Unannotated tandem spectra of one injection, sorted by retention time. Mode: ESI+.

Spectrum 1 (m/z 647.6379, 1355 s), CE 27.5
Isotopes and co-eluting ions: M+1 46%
m/z = 57.034 57.070 71.086 85.102 91.951 244.966 268.120
Height = 56 81 68 59 100 25 30

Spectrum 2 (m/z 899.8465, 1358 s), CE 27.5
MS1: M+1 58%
m/z = 70.019 75.099 91.948 91.953 95.029 154.000 263.060 531.439 857.862 899.843
Height = 13 12 19 35 14 11 14 17 15 100

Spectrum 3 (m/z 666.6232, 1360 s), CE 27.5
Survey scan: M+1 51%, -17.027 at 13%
m/z = 91.954 451.144 520.727 548.477
Height = 100 52 50 54

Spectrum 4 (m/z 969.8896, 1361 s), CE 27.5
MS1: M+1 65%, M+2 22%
m/z = 91.950 147.921 304.995 693.821 700.422
Height = 100 18 18 19 21

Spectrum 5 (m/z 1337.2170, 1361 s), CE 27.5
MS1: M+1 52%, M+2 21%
m/z = 93.919 196.844 225.915 459.717 690.625 1072.198 1337.208
Height = 36 48 40 39 42 58 100

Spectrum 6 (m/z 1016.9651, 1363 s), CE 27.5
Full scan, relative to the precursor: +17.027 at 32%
m/z = 81.070 91.948 91.954 95.086 102.922 305.169 403.842 606.528 619.202
Height = 38 100 85 42 37 38 46 46 39

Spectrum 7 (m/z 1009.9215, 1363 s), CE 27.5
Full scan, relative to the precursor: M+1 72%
m/z = 91.949 91.955 104.856 951.218 1009.910
Height = 65 47 20 31 100

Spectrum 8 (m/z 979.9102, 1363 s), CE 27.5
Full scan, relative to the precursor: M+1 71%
m/z = 77.914 78.946 85.101 91.952 277.895 513.427 724.033 979.904
Height = 14 14 22 45 13 16 17 100

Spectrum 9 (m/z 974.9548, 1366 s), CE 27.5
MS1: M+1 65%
m/z = 71.086 83.086 85.102 91.953 97.101 226.952 300.711 362.926 621.046 675.660
Height = 52 28 42 100 31 70 27 26 26 39

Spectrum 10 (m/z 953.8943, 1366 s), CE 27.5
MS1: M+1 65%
m/z = 91.953 105.988 129.839 163.025 240.975 343.665 585.484 906.565 953.891
Height = 23 8 4 6 5 5 11 6 100

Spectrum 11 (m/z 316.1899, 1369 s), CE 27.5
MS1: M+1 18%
m/z = 91.952 216.267 218.198 256.265 260.125 316.189
Height = 4 3 3 5 5 100

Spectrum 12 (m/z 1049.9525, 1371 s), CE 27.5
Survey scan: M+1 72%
m/z = 91.948 91.954 96.133 767.699 789.164 1049.948
Height = 15 22 8 10 9 100

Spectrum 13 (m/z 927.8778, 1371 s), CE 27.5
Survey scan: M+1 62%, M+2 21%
m/z = 74.970 85.101 91.950 217.209 464.820 511.602 559.471 638.538 792.078 912.357 927.872
Height = 6 7 30 7 8 9 26 8 8 9 100

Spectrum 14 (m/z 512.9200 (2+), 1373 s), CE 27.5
m/z = 91.951 111.579 131.433 141.986 173.916 256.833 470.828 542.508 695.280 861.660
Height = 100 37 39 37 39 49 43 46 42 54

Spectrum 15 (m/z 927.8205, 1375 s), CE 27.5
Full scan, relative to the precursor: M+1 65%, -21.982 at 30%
m/z = 91.949 91.955 123.968 225.750 290.881 559.471
Height = 35 27 16 14 17 100

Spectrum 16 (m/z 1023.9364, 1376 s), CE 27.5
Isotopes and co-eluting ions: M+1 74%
m/z = 88.057 91.950 247.120 401.746 412.157 443.901 517.418 762.943 1023.929
Height = 15 57 15 14 14 14 16 14 100

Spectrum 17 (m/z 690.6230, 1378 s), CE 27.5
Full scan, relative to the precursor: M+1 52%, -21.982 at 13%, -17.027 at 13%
m/z = 56.493 74.559 76.411 91.948 91.954 116.609 126.196
Height = 32 27 27 44 100 29 31

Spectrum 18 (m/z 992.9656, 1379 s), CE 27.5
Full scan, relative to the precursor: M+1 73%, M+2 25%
m/z = 71.086 91.952 163.127 226.952 239.143 312.249 373.940 574.078 719.686 745.670
Height = 24 100 23 26 19 21 24 20 30 23

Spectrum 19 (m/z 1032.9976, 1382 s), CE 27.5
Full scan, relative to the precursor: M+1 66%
m/z = 91.951 95.086 149.072 414.926 500.982 739.531 759.724
Height = 100 54 25 32 34 35 55

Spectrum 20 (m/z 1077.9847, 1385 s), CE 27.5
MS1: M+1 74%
m/z = 91.952 169.790 184.075 245.786 268.053 337.419 459.416 468.538 577.522 579.164 773.729 810.817 821.729 1077.977
Height = 15 7 9 8 7 8 8 8 8 11 8 8 8 100

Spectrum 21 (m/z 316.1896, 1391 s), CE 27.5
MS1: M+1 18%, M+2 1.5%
m/z = 66.044 91.949 91.953 256.264 260.127 316.190
Height = 2 3 3 6 4 100

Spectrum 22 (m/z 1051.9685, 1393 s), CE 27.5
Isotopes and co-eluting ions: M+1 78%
m/z = 82.018 91.953 158.962 171.814 197.771 284.993 310.340 708.003 722.521 869.811 1001.755 1051.967
Height = 19 92 20 21 21 21 23 27 26 24 26 100

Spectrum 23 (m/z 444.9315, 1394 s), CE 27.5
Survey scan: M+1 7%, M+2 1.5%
m/z = 90.093 90.977 91.949 127.085 172.981 240.970 330.064 383.175 390.382
Height = 48 60 61 47 100 61 51 56 50

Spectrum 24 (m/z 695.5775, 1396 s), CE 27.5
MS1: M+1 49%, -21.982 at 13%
m/z = 63.983 91.949 91.955 207.102 327.231 369.354 509.561 634.659 695.569
Height = 23 63 48 25 100 30 29 33 68

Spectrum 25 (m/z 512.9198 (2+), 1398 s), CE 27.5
m/z = 86.124 86.212 88.929 91.948 91.953 104.593 114.641 119.342 141.411 226.952 251.277 259.985 453.204 733.287
Height = 51 36 43 51 100 40 42 45 57 86 49 48 54 54

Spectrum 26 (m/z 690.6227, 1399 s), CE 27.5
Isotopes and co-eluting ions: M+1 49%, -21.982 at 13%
m/z = 75.954 91.952 113.967 161.998 295.332 369.352 426.513 576.042
Height = 21 100 23 25 28 36 26 25

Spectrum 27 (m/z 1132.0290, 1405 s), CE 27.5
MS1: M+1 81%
m/z = 91.950 551.197 625.508 827.790 849.775 1132.030
Height = 32 13 13 17 15 100

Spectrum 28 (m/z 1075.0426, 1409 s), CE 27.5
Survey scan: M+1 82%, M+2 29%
m/z = 91.954 97.054 109.101 127.899 226.953 271.152 472.531 504.783 523.470 551.504 598.524 801.762 829.799
Height = 100 22 33 25 25 22 29 26 30 46 30 87 37

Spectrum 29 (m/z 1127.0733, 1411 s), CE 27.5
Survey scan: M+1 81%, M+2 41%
m/z = 91.952 116.924 603.536 827.781
Height = 100 17 25 40

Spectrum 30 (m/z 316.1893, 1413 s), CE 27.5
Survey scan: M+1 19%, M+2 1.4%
m/z = 68.041 91.950 95.036 117.136 136.085 256.264 260.127 316.189
Height = 2 3 2 3 3 4 4 100

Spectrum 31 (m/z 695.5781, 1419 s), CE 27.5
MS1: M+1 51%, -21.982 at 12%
m/z = 91.952 205.913 327.229 695.571
Height = 39 20 100 67

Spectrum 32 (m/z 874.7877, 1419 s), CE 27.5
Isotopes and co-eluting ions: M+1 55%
m/z = 69.008 86.976 91.951 129.162 134.949 160.853 387.176 496.131 662.117 706.341 828.156
Height = 21 20 100 23 22 25 21 28 23 30 26

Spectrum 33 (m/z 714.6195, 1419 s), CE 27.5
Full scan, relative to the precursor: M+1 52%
m/z = 91.949 91.954 189.954 198.898 294.101
Height = 100 52 45 52 45

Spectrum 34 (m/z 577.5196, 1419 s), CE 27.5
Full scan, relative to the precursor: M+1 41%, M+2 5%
m/z = 91.951 93.037 107.100 166.985 358.096
Height = 100 79 18 19 19

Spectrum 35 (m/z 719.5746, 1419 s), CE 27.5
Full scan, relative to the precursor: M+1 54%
m/z = 77.985 91.952 132.862 146.845 351.230 419.116 431.234 431.303 507.158 642.523
Height = 27 100 33 28 50 34 33 36 34 34

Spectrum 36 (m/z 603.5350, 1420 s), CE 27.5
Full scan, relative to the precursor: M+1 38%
m/z = 83.965 91.950 255.756 364.184 384.703 398.330 549.175
Height = 28 100 32 32 30 31 32

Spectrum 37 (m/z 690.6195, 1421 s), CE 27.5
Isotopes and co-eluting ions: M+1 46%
m/z = 63.995 91.952 128.040 569.769 580.630 670.056
Height = 20 100 20 27 22 24

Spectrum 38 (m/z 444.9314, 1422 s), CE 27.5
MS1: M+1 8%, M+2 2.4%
m/z = 72.995 91.953 102.063 165.937 277.264 283.010
Height = 47 100 52 57 58 60

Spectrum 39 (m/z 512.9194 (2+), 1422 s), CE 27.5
m/z = 75.228 81.092 91.948 91.953 102.725 114.468 119.176 129.958 142.836 162.484 301.784 329.048 339.491 382.543 545.801
Height = 32 31 54 100 40 35 35 35 39 37 34 34 43 39 40

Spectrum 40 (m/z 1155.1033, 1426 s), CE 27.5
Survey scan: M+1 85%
m/z = 91.953 97.101 603.536 855.813
Height = 100 16 38 44

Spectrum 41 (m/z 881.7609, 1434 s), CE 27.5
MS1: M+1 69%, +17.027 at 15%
m/z = 70.891 91.951 97.854 200.176 637.056 881.758
Height = 24 50 24 31 28 100

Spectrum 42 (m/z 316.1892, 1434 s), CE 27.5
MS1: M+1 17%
m/z = 91.951 108.132 196.098 256.264 316.190
Height = 4 3 4 5 100

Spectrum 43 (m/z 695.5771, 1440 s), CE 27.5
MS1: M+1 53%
m/z = 76.874 91.953 100.087 239.032 327.230 331.323 510.623 695.573
Height = 14 47 13 16 100 16 18 57

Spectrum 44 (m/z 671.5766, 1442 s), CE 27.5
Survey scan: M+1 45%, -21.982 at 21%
m/z = 67.113 98.172 161.162 172.655 179.552 195.801
Height = 72 84 68 100 75 74

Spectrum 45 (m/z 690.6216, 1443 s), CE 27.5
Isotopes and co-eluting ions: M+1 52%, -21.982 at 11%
m/z = 60.943 91.953 164.103 292.112 328.066 476.452 515.426 577.360 661.023
Height = 35 100 44 50 51 50 45 53 51

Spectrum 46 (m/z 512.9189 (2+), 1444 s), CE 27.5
m/z = 90.392 91.950 95.761 123.044 181.562 200.598 292.827 293.169 298.313 326.778 401.943 421.584
Height = 23 100 19 21 22 20 20 24 21 22 25 22

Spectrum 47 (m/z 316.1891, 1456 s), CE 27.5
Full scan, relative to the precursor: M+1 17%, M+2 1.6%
m/z = 91.062 91.953 161.872 228.868 233.997 256.267 316.190
Height = 2 3 3 3 3 3 100

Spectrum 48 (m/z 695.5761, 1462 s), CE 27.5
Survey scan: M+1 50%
m/z = 72.988 91.954 126.154 183.999 193.891 327.005 327.230 356.080 538.304 574.428 578.104 644.473 695.573
Height = 15 36 13 17 16 21 100 16 17 17 17 19 67

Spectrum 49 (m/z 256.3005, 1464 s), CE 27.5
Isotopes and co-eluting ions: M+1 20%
m/z = 60.081 256.301
Height = 1 100

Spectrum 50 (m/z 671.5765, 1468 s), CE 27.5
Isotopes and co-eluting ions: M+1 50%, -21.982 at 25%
m/z = 91.952 115.044 176.089 551.551 660.275 671.569
Height = 100 35 37 31 35 43

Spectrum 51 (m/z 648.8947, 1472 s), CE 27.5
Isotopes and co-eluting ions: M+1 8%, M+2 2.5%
m/z = 55.871 59.655 62.569 66.366 89.521 90.226 91.950 282.105
Height = 41 35 40 37 46 41 100 47

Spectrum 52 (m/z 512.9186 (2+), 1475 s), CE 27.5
m/z = 89.589 91.951 178.355 182.407 281.078 319.409 883.099
Height = 46 100 47 49 62 58 66

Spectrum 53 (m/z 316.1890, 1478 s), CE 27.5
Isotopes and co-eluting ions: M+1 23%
m/z = 56.997 91.954 132.841 138.023 256.265 316.189
Height = 3 5 3 3 4 100

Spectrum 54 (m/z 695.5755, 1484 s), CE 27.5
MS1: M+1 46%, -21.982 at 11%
m/z = 91.948 91.954 93.881 126.878 279.080 327.231 386.036 695.576
Height = 43 69 29 29 25 100 27 59

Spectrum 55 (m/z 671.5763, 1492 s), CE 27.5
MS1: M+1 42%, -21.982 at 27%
m/z = 91.952 303.231 343.115 437.891 453.095 601.288 671.578
Height = 100 67 34 31 38 35 47

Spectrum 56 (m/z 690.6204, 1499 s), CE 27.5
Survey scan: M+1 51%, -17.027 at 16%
m/z = 70.997 91.951 106.023 153.091 442.534
Height = 24 100 33 26 27

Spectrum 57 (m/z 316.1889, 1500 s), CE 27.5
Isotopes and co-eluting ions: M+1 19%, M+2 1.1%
m/z = 88.079 91.951 163.096 165.908 244.146 256.264 316.190
Height = 3 5 3 3 4 7 100

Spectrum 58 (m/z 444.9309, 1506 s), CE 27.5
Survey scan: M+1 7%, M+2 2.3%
m/z = 91.095 91.952 153.089 172.981 175.216
Height = 54 100 62 86 67

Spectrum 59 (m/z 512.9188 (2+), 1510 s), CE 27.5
m/z = 79.049 100.792 104.404 105.975 139.380 227.673 241.058 297.693 421.443 661.776 669.568 728.180 802.881
Height = 72 83 77 91 89 82 97 76 98 89 93 99 100

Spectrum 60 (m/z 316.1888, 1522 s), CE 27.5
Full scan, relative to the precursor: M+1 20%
m/z = 83.022 91.950 142.919 201.928 256.265 260.127 316.190
Height = 3 3 3 3 5 6 100

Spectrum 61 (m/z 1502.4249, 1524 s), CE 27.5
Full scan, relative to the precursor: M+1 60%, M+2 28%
m/z = 107.086 109.102 121.101 123.117 142.440 149.134 164.592 246.269 298.997 424.529 1326.554 1382.884
Height = 58 100 89 49 48 57 43 47 48 60 62 59

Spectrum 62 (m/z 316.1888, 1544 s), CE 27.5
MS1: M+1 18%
m/z = 91.952 252.185 256.263 260.127 260.304 316.189
Height = 5 3 5 3 3 100

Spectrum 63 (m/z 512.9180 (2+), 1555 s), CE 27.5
m/z = 86.520 89.060 91.950 117.139 136.820 139.460 229.332 240.968 272.007 659.827
Height = 46 46 100 50 47 46 49 85 55 52

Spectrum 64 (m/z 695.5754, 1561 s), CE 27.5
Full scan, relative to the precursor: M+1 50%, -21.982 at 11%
m/z = 77.984 85.065 91.950 191.212 241.831 327.231 361.102 695.574
Height = 11 11 43 12 15 100 14 57

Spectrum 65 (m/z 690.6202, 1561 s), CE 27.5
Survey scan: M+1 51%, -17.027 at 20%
m/z = 63.084 77.940 78.010 91.954 159.971 286.126 342.365 374.200 426.156 590.052
Height = 41 41 49 100 47 52 49 48 51 56

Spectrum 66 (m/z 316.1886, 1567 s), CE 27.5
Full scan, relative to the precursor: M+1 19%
m/z = 55.905 91.951 256.263 260.126 292.862 316.189
Height = 2 4 6 4 3 100

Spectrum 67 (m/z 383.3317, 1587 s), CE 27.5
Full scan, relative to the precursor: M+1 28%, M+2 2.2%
m/z = 81.070 82.949 91.952 95.086 323.050 372.188 383.332
Height = 6 2 4 3 2 2 100

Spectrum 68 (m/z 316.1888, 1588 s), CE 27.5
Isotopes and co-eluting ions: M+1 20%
m/z = 91.949 91.954 129.167 221.770 253.773 256.265 260.127 316.189
Height = 3 3 3 3 3 7 3 100

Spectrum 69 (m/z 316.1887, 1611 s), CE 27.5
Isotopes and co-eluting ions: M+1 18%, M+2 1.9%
m/z = 67.898 78.013 91.951 202.045 256.265 260.128 292.317 316.189
Height = 3 3 4 3 6 4 4 100

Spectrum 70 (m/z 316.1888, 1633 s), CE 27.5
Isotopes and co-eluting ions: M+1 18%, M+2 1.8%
m/z = 60.416 70.401 91.950 165.524 221.541 316.190
Height = 3 3 4 3 3 100

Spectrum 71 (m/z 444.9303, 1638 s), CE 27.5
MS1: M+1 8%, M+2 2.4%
m/z = 69.099 91.948 91.953 120.000 172.982 220.864
Height = 39 55 100 41 60 46

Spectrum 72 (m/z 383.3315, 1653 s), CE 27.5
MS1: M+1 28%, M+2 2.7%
m/z = 77.954 81.070 91.949 91.954 137.062 383.332
Height = 2 8 3 2 2 100

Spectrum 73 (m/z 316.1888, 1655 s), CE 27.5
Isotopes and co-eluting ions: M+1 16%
m/z = 66.049 91.951 140.084 226.201 245.808 256.264 260.127 316.189
Height = 2 6 3 3 4 8 6 100

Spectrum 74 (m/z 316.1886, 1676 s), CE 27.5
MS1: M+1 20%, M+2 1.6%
m/z = 84.919 91.949 91.954 256.265 271.013 316.189
Height = 3 4 6 8 3 100

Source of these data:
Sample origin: Mus musculus
MS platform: Thermo Q Exactive Orbitrap
Study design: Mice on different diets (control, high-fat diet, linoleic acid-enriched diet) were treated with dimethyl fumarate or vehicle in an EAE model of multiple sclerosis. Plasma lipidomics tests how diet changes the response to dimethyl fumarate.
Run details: material: blood plasma; medium: linoleic acid-enriched diet; treatment: dimethyl fumarate; chromatography: Reversed phase; Thermo Acclaim C30 (150 x 2.1mm,3um); diet: LA
Title: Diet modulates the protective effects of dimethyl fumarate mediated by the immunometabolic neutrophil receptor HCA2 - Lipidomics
